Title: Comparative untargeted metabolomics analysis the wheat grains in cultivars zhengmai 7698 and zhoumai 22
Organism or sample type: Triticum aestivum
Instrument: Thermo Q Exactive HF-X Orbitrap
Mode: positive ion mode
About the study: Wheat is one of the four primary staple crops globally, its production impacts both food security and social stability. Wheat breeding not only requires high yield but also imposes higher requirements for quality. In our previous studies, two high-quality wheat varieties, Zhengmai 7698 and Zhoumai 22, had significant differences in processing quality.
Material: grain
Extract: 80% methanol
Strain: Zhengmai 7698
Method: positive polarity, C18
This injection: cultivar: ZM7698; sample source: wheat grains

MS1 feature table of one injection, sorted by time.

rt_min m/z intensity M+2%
10.95 423.325 5.1e6 -
10.95 320.292 3.9e6 -
10.96 359.292 2.1e7 -
10.96 703.454 2.0e7 14
10.96 551.328 1.6e7 -
10.96 1055.744 7.4e6 -
10.96 1281.967 6.4e6 -
10.96 865.656 6.1e6 -
10.96 708.513 5.8e6 -
10.96 319.299 3.8e6 -
10.96 645.368 3.4e6 -
10.97 629.402 2.3e7 11
10.97 601.480 1.5e7 -
10.97 680.480 9.3e6 -
10.97 551.424 7.7e6 -
10.97 670.412 7.5e6 -
10.97 365.302 4.4e6 -
10.97 1232.002 4.3e6 -
10.97 1056.435 3.7e6 -
10.98 753.423 1.9e7 14
10.98 495.265 9.0e6 -
10.98 1342.928 7.0e6 50
10.98 988.448 4.4e6 -
10.98 479.313 4.1e6 -
10.98 687.475 3.5e6 -
10.99 920.461 8.8e6 -
10.99 864.653 8.7e6 -
10.99 1325.900 7.9e6 48
10.99 777.545 6.2e6 -
10.99 389.738 6.0e6 -
10.99 149.761 5.7e6 -
10.99 149.873 5.5e6 -
10.99 719.462 4.6e6 -
10.99 966.704 3.7e6 -
11.00 852.473 1.4e7 -
11.00 733.556 1.2e7 -
11.00 995.591 1.1e7 -
11.00 685.490 7.7e6 -
11.00 1305.964 4.8e6 -
11.00 561.487 4.4e6 -
11.00 703.510 3.5e6 -
11.00 1124.424 3.4e6 -
11.01 104.398 1.7e7 -
11.01 789.613 7.4e6 -
11.01 1480.037 5.8e6 62
11.01 227.955 3.7e6 -
11.01 1109.733 3.5e6 -
11.02 447.287 1.9e7 -
11.02 1404.974 1.2e7 -
11.03 655.467 1.1e7 -
11.03 702.506 6.5e6 -
11.03 812.609 6.4e6 -
11.03 996.594 6.4e6 -
11.03 221.636 4.7e6 -
11.03 740.459 3.3e6 -
11.04 1309.809 5.1e6 -
11.04 983.712 4.0e6 -
11.05 625.382 8.2e6 -
11.05 639.445 4.5e6 -
11.05 641.440 4.4e6 -
11.06 732.551 2.6e7 -
11.06 104.398 2.1e7 -
11.06 645.470 2.0e7 -
11.06 647.363 1.9e7 11
11.06 104.400 1.7e7 -
11.06 104.509 1.2e7 -
11.06 104.511 9.1e6 -
11.06 955.575 6.4e6 -
11.06 104.621 3.9e6 -
11.07 349.310 1.4e7 -
11.07 586.517 1.2e7 -
11.07 294.939 1.1e7 -
11.07 593.514 1.1e7 -
11.07 931.699 9.3e6 -
11.07 934.646 7.9e6 22
11.07 1256.004 6.7e6 -
11.07 1007.588 5.7e6 -
11.07 564.535 5.1e6 -
11.07 981.696 4.3e6 -
11.07 221.633 3.9e6 -
11.08 805.450 6.2e6 -
11.08 707.483 6.7e6 -
11.08 478.287 5.5e6 -
11.09 932.702 6.3e6 -
11.09 836.540 5.6e6 -
11.09 567.380 3.9e6 -
11.10 781.187 2.5e7 66
11.10 646.258 1.8e7 -
11.10 776.232 9.4e6 62
11.10 814.560 9.2e6 -
11.10 639.544 7.1e6 -
11.11 752.520 2.3e7 -
11.11 696.540 2.3e7 12
11.11 534.488 1.1e7 -
11.11 714.551 1.0e7 -
11.11 794.566 7.1e6 -
11.11 790.533 5.7e6 -
11.11 346.308 5.0e6 -
11.11 589.482 3.4e6 -
11.12 362.926 1.7e7 -
